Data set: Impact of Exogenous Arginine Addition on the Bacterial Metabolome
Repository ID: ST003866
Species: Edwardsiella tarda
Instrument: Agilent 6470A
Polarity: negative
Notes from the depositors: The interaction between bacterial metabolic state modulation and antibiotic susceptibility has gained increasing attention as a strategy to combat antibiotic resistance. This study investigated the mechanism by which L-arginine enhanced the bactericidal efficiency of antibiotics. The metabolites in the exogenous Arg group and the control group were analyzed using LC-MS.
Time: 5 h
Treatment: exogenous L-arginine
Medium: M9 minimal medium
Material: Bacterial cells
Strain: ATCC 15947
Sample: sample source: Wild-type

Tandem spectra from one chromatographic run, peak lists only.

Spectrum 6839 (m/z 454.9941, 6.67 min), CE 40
picco 287.2229: 100 | picco 454.9960: 15 | picco 290.9853: 13 | picco 78.9578: 12 | picco 110.9841: 12 | picco 269.2121: 12 | picco 167.0105: 10 | picco 434.9997: 9 | picco 414.9880: 9 | picco 394.9911: 7

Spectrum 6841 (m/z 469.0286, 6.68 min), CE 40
picco 218.2616: 100 | picco 448.9877: 67 | picco 264.9875: 66 | picco 428.9821: 62 | picco 305.0027: 61 | picco 284.9960: 54 | picco 388.9803: 52 | picco 408.9826: 49 | picco 368.9908: 37 | picco 302.9870: 32

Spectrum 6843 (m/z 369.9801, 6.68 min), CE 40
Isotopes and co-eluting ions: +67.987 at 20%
picco 282.9477: 100 | picco 218.9854: 84 | picco 217.9172: 62 | picco 369.9853: 43 | picco 311.9737: 42 | picco 82.9596: 38 | picco 329.9887: 18 | picco 330.9827: 18 | picco 302.9862: 16 | picco 349.9924: 13

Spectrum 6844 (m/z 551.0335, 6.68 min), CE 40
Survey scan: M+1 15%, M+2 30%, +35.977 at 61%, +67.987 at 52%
picco 326.9852: 100 | picco 346.9922: 73 | picco 387.0047: 64 | picco 366.9970: 63 | picco 407.0125: 38 | picco 290.9881: 33 | picco 430.9946: 32 | picco 531.0251: 26 | picco 340.9820: 25 | picco 296.9944: 22

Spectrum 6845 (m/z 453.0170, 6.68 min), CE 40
picco 112.9843: 100 | picco 248.9601: 34 | picco 180.9722: 18 | picco 218.8945: 14 | picco 432.9907: 12 | picco 285.2077: 12 | picco 392.9774: 11 | picco 412.9832: 9 | picco 352.9815: 9 | picco 364.9810: 8

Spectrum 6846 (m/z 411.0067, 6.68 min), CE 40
picco 390.9874: 100 | picco 350.9846: 88 | picco 206.8969: 75 | picco 302.9835: 72 | picco 370.9873: 59 | picco 274.8848: 52 | picco 330.9762: 51 | picco 218.2258: 43 | picco 342.9832: 26 | picco 264.9895: 25

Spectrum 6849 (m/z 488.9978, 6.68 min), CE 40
picco 488.9957: 100 | picco 428.9919: 44 | picco 408.9871: 43 | picco 253.2166: 40 | picco 468.9978: 39 | picco 448.9932: 32 | picco 388.9893: 32 | picco 148.9555: 31 | picco 352.8549: 27 | picco 314.9875: 22

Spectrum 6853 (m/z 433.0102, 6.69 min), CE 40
picco 284.9733: 100 | picco 352.9814: 79 | picco 392.9840: 67 | picco 412.9962: 61 | picco 372.9897: 50 | picco 268.9431: 47 | picco 276.9873: 33 | picco 306.9799: 31 | picco 332.9898: 30 | picco 328.9850: 28

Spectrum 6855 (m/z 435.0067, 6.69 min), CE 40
picco 267.2327: 100 | picco 414.9909: 8 | picco 374.9867: 7 | picco 290.9830: 7 | picco 78.9579: 6 | picco 326.9838: 6 | picco 311.9741: 6 | picco 354.9789: 5 | picco 394.9839: 5 | picco 167.0107: 5

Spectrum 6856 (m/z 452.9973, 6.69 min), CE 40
picco 112.9844: 100 | picco 248.9599: 31 | picco 452.9940: 20 | picco 180.9719: 19 | picco 392.9814: 10 | picco 432.9933: 9 | picco 412.9940: 8 | picco 372.9891: 8 | picco 352.9815: 7 | picco 285.2068: 7

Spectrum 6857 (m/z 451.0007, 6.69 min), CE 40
picco 450.9982: 100 | picco 283.2645: 81 | picco 390.9781: 73 | picco 430.9872: 52 | picco 410.9887: 40 | picco 350.9834: 32 | picco 306.9828: 31 | picco 314.9835: 29 | picco 326.9839: 28 | picco 370.9818: 27

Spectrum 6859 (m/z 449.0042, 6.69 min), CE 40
picco 388.9812: 100 | picco 428.9889: 85 | picco 368.9807: 76 | picco 408.9856: 76 | picco 302.9829: 57 | picco 264.9899: 51 | picco 348.9915: 51 | picco 340.9860: 50 | picco 281.2489: 49 | picco 219.9349: 45

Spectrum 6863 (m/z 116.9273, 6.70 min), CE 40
picco 116.9276: 100 | picco 99.9246: 18 | picco 100.9246: 2

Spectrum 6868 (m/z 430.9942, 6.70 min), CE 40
picco 430.9947: 100 | picco 390.9794: 76 | picco 218.1993: 53 | picco 410.9897: 51 | picco 370.9914: 45 | picco 350.9840: 39 | picco 302.9857: 33 | picco 78.9578: 27 | picco 314.9872: 22 | picco 264.9895: 22

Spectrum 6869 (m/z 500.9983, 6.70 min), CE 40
picco 219.1659: 100 | picco 296.9951: 86 | picco 290.9837: 83 | picco 276.9878: 79 | picco 317.0005: 71 | picco 481.0048: 71 | picco 400.9942: 59 | picco 440.9882: 57 | picco 460.9957: 57 | picco 328.9843: 43

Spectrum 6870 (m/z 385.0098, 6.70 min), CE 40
picco 112.9844: 100 | picco 180.9722: 13 | picco 364.9825: 13 | picco 248.9601: 13 | picco 278.9848: 7 | picco 344.9836: 7 | picco 219.1358: 6 | picco 324.9877: 6 | picco 276.9861: 5 | picco 316.9812: 4

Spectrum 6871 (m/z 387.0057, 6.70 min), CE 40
picco 366.9767: 100 | picco 346.9902: 79 | picco 326.9834: 74 | picco 240.9885: 27 | picco 290.9834: 26 | picco 306.9990: 25 | picco 306.9863: 23 | picco 278.9871: 22 | picco 252.9893: 21 | picco 216.9890: 19

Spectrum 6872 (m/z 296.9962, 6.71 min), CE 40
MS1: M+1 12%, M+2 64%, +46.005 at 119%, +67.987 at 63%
picco 296.9952: 100 | picco 276.9883: 44 | picco 256.9825: 44 | picco 228.9882: 40 | picco 248.9960: 20 | picco 190.9922: 9 | picco 140.9941: 6 | picco 195.1377: 6 | picco 236.9949: 5 | picco 226.9914: 5

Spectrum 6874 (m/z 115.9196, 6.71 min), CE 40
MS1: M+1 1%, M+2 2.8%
picco 115.9197: 100 | picco 99.9246: 44 | picco 100.9248: 2

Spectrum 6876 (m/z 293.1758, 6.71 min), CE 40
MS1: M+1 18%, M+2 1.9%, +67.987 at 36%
picco 221.1541: 100 | picco 236.1050: 73 | picco 220.1463: 46 | picco 293.1756: 27 | picco 192.1146: 8 | picco 193.1589: 7 | picco 222.1577: 6 | picco 71.0126: 6 | picco 237.1089: 5 | picco 205.1228: 4

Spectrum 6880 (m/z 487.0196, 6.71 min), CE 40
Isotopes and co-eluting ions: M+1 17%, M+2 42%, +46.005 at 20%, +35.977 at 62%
picco 302.9852: 100 | picco 322.9908: 97 | picco 218.9898: 90 | picco 342.9984: 60 | picco 426.9831: 54 | picco 466.9949: 50 | picco 363.0047: 48 | picco 446.9973: 48 | picco 386.9922: 43 | picco 406.9928: 42

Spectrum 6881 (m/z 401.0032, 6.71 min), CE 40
picco 340.9807: 100 | picco 360.9890: 58 | picco 380.9884: 55 | picco 290.9859: 35 | picco 300.9870: 32 | picco 320.9946: 28 | picco 264.9880: 27 | picco 266.9846: 21 | picco 292.9833: 19 | picco 314.9864: 18

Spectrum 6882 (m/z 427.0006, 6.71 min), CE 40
picco 406.9991: 100 | picco 366.9838: 99 | picco 326.9845: 95 | picco 290.9825: 72 | picco 386.9890: 68 | picco 346.9870: 58 | picco 112.9844: 54 | picco 358.9920: 50 | picco 338.9879: 44 | picco 340.9847: 43

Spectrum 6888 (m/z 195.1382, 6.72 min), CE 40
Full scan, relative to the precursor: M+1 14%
picco 195.1384: 100 | picco 130.9915: 5 | picco 167.1433: 5 | picco 92.9278: 3 | picco 179.1068: 3 | picco 111.0800: 2 | picco 109.0646: 2 | picco 128.9945: 1 | picco 175.0000: 1 | picco 138.0672: 1

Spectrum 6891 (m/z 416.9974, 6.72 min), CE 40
picco 396.9887: 100 | picco 376.9818: 99 | picco 217.8405: 89 | picco 290.9857: 85 | picco 356.9849: 75 | picco 336.9885: 46 | picco 288.9862: 40 | picco 316.9806: 39 | picco 328.9807: 37 | picco 326.9856: 34

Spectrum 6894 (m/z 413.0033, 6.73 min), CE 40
picco 352.9816: 100 | picco 392.9906: 80 | picco 372.9866: 78 | picco 312.9869: 37 | picco 306.9787: 34 | picco 332.9944: 34 | picco 240.9876: 29 | picco 302.9870: 23 | picco 264.9902: 21 | picco 276.9899: 19

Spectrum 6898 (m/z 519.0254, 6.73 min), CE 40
picco 134.0458: 100 | picco 314.9848: 80 | picco 334.9929: 61 | picco 354.9967: 42 | picco 78.9578: 36 | picco 375.0046: 33 | picco 218.9076: 32 | picco 499.0055: 29 | picco 218.8801: 29 | picco 438.9915: 28

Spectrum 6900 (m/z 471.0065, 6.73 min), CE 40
picco 390.9840: 100 | picco 430.9866: 90 | picco 450.9969: 80 | picco 410.9893: 78 | picco 218.7899: 73 | picco 314.9873: 61 | picco 130.9430: 51 | picco 370.9902: 47 | picco 350.9896: 47 | picco 218.8167: 46

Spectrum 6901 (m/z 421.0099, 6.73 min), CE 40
picco 253.2172: 100 | picco 152.9948: 40 | picco 340.9804: 32 | picco 78.9578: 27 | picco 380.9806: 25 | picco 400.9846: 24 | picco 314.9841: 16 | picco 360.9897: 15 | picco 148.9562: 14 | picco 352.9803: 13

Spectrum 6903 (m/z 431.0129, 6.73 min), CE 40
picco 390.9781: 100 | picco 410.9857: 64 | picco 218.2549: 57 | picco 350.9838: 51 | picco 370.9909: 46 | picco 302.9844: 35 | picco 78.9578: 30 | picco 330.9779: 27 | picco 314.9853: 27 | picco 340.9843: 24

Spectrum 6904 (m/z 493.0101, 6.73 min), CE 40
picco 344.9414: 100 | picco 217.9327: 74 | picco 227.2015: 61 | picco 267.2320: 61 | picco 152.9948: 44 | picco 472.9928: 36 | picco 432.9885: 36 | picco 78.9577: 34 | picco 364.9852: 33 | picco 452.9967: 33

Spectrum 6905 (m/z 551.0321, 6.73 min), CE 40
picco 346.9921: 100 | picco 326.9857: 96 | picco 366.9984: 96 | picco 217.9113: 60 | picco 387.0062: 58 | picco 490.9980: 50 | picco 407.0136: 43 | picco 450.9933: 37 | picco 531.0109: 31 | picco 290.9878: 30

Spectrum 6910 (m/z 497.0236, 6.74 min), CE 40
picco 361.1619: 100 | picco 221.1544: 86 | picco 477.0094: 80 | picco 436.9933: 77 | picco 236.1060: 77 | picco 376.9886: 75 | picco 416.9899: 74 | picco 332.9982: 71 | picco 352.9893: 64 | picco 457.0014: 63

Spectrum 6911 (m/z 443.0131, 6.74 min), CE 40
picco 402.9815: 100 | picco 422.9926: 86 | picco 102.9557: 66 | picco 362.9862: 65 | picco 382.9915: 58 | picco 314.9831: 52 | picco 218.2120: 48 | picco 342.9778: 47 | picco 218.1854: 41 | picco 238.9316: 34

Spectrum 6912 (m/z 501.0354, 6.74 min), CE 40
picco 218.1232: 100 | picco 276.9882: 61 | picco 440.9897: 55 | picco 296.9953: 48 | picco 290.9861: 47 | picco 481.0017: 46 | picco 337.0077: 41 | picco 460.9958: 40 | picco 420.9916: 39 | picco 400.9881: 37

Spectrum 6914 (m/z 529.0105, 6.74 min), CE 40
picco 218.0883: 100 | picco 529.0062: 60 | picco 314.9866: 39 | picco 364.9922: 31 | picco 384.9979: 30 | picco 468.9951: 30 | picco 324.9910: 27 | picco 400.9872: 27 | picco 276.9881: 27 | picco 448.9969: 24

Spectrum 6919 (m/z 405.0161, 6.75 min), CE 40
picco 364.9814: 100 | picco 384.9928: 69 | picco 324.9889: 61 | picco 344.9963: 54 | picco 240.9877: 46 | picco 278.9846: 39 | picco 200.8802: 33 | picco 260.9947: 31 | picco 281.0021: 30 | picco 314.9863: 27

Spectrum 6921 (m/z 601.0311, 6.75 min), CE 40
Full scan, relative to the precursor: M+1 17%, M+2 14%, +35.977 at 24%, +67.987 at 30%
picco 376.9796: 100 | picco 396.9871: 88 | picco 416.9960: 79 | picco 326.9866: 77 | picco 437.0013: 71 | picco 601.0255: 52 | picco 457.0067: 50 | picco 112.9843: 37 | picco 267.1973: 32 | picco 581.0008: 27

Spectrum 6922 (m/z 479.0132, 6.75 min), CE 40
picco 418.9762: 100 | picco 458.9825: 90 | picco 438.9906: 89 | picco 302.9881: 75 | picco 206.8973: 75 | picco 350.9884: 65 | picco 398.9940: 63 | picco 274.8868: 57 | picco 352.9836: 53 | picco 378.9865: 52

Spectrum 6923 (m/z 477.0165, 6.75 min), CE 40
picco 457.0013: 100 | picco 376.9807: 95 | picco 436.9860: 93 | picco 416.9860: 91 | picco 396.9880: 69 | picco 326.9872: 56 | picco 356.9933: 56 | picco 288.9914: 47 | picco 264.9892: 41 | picco 336.9926: 39

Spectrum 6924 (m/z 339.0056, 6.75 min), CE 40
picco 318.9848: 100 | picco 298.9914: 91 | picco 290.9844: 88 | picco 96.9588: 84 | picco 278.9830: 84 | picco 218.0490: 77 | picco 250.9923: 31 | picco 218.8691: 27 | picco 183.0113: 27 | picco 202.9926: 22

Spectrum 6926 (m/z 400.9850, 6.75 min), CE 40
picco 400.9878: 100 | picco 340.9805: 86 | picco 380.9892: 53 | picco 360.9925: 48 | picco 265.1418: 43 | picco 300.9883: 27 | picco 290.9852: 26 | picco 320.9951: 19 | picco 266.9852: 18 | picco 352.9831: 17

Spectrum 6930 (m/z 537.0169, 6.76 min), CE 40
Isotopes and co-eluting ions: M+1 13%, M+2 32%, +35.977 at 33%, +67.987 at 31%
picco 352.9816: 100 | picco 372.9890: 83 | picco 218.7908: 80 | picco 392.9931: 60 | picco 265.1432: 42 | picco 476.9944: 42 | picco 497.0033: 42 | picco 302.9879: 37 | picco 517.0023: 36 | picco 218.8171: 31

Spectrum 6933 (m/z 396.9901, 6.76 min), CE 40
picco 396.9874: 100 | picco 376.9824: 54 | picco 290.9856: 47 | picco 356.9826: 43 | picco 217.8687: 34 | picco 90.9323: 30 | picco 336.9893: 25 | picco 288.9883: 24 | picco 192.9282: 23 | picco 240.9882: 22

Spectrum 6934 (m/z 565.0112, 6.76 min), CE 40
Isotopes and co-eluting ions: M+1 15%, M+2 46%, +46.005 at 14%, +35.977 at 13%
picco 219.0423: 100 | picco 340.9984: 83 | picco 78.9577: 73 | picco 320.9959: 69 | picco 314.9884: 68 | picco 300.9897: 68 | picco 361.0087: 67 | picco 525.0052: 64 | picco 545.0034: 64 | picco 219.0679: 62

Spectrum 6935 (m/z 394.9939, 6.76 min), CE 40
picco 227.2012: 100 | picco 394.9967: 75 | picco 374.9861: 51 | picco 354.9816: 49 | picco 314.9841: 46 | picco 218.0325: 40 | picco 334.9883: 33 | picco 146.9379: 23 | picco 190.9282: 23 | picco 240.9886: 23

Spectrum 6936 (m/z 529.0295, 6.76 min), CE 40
picco 219.0334: 100 | picco 509.0060: 51 | picco 468.9994: 41 | picco 276.9911: 40 | picco 344.9962: 34 | picco 324.9901: 32 | picco 314.9867: 30 | picco 489.0000: 29 | picco 408.9825: 29 | picco 385.0035: 28

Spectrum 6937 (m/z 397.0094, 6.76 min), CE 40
picco 356.9839: 100 | picco 376.9908: 94 | picco 290.9851: 85 | picco 219.1799: 55 | picco 336.9886: 55 | picco 90.9323: 55 | picco 192.9279: 46 | picco 288.9885: 44 | picco 328.9815: 44 | picco 240.9875: 40

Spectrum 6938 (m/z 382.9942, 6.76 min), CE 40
picco 382.9955: 100 | picco 322.9915: 66 | picco 362.9925: 61 | picco 342.9813: 58 | picco 302.9833: 55 | picco 314.9852: 43 | picco 110.9743: 26 | picco 266.9846: 26 | picco 316.9847: 18 | picco 228.9892: 18

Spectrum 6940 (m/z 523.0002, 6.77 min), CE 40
picco 522.9926: 100 | picco 378.9781: 91 | picco 482.9976: 71 | picco 442.9868: 63 | picco 326.9875: 55 | picco 462.9928: 55 | picco 398.9908: 51 | picco 295.2637: 45 | picco 112.9845: 41 | picco 503.0101: 39

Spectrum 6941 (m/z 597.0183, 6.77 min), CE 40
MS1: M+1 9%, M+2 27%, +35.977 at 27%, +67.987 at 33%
picco 220.9114: 100 | picco 364.9842: 66 | picco 312.9901: 59 | picco 332.9955: 41 | picco 432.9915: 40 | picco 353.0022: 39 | picco 392.9745: 36 | picco 326.9844: 35 | picco 373.0083: 35 | picco 577.0150: 33

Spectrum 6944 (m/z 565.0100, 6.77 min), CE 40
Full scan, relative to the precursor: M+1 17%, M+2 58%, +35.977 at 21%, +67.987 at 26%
picco 218.0507: 100 | picco 565.0134: 46 | picco 300.9903: 32 | picco 320.9962: 32 | picco 361.0090: 29 | picco 340.9998: 25 | picco 380.9792: 25 | picco 352.9836: 23 | picco 78.9576: 21 | picco 314.9872: 20

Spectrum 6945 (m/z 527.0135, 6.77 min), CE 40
picco 446.9923: 100 | picco 507.0063: 89 | picco 314.9871: 85 | picco 426.9881: 71 | picco 466.9957: 71 | picco 486.9937: 70 | picco 342.9786: 53 | picco 362.9868: 50 | picco 406.9934: 41 | picco 302.9855: 40

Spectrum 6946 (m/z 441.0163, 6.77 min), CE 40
picco 316.9828: 100 | picco 420.9907: 91 | picco 400.9819: 90 | picco 380.9845: 89 | picco 352.9822: 79 | picco 243.1958: 64 | picco 314.9838: 63 | picco 266.9842: 56 | picco 174.9552: 53 | picco 336.9904: 52

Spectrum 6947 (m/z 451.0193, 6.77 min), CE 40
picco 283.2638: 100 | picco 390.9792: 49 | picco 410.9931: 36 | picco 430.9868: 34 | picco 350.9831: 28 | picco 370.9913: 27 | picco 219.2797: 26 | picco 253.2167: 20 | picco 278.9863: 18 | picco 314.9875: 17

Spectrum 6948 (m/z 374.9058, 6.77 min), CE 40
picco 354.9786: 100 | picco 102.9555: 84 | picco 314.9839: 78 | picco 334.9897: 56 | picco 240.9902: 26 | picco 306.9816: 20 | picco 294.9989: 20 | picco 326.9866: 19 | picco 274.9935: 17 | picco 112.9843: 16

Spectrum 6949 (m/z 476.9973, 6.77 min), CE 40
picco 477.0041: 100 | picco 456.9961: 68 | picco 396.9900: 60 | picco 416.9817: 56 | picco 376.9786: 50 | picco 436.9974: 46 | picco 302.9873: 34 | picco 264.9885: 31 | picco 340.9861: 31 | picco 330.9835: 28

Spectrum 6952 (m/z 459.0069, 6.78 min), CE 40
picco 438.9835: 100 | picco 378.9836: 80 | picco 418.9853: 76 | picco 398.9946: 73 | picco 302.9862: 65 | picco 338.9890: 59 | picco 358.9932: 57 | picco 352.9860: 51 | picco 354.9817: 49 | picco 314.9872: 37

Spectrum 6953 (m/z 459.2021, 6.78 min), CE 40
picco 438.9865: 100 | picco 398.9915: 97 | picco 302.9838: 85 | picco 418.9848: 81 | picco 358.9939: 66 | picco 338.9898: 62 | picco 378.9924: 61 | picco 354.9826: 58 | picco 350.9876: 54 | picco 352.9840: 48

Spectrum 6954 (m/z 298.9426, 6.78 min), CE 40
picco 298.9431: 100 | picco 278.9827: 30 | picco 79.9561: 21 | picco 218.0198: 11 | picco 238.9922: 9 | picco 98.9546: 7 | picco 259.0003: 7 | picco 232.9830: 6 | picco 116.9946: 5 | picco 204.9875: 5
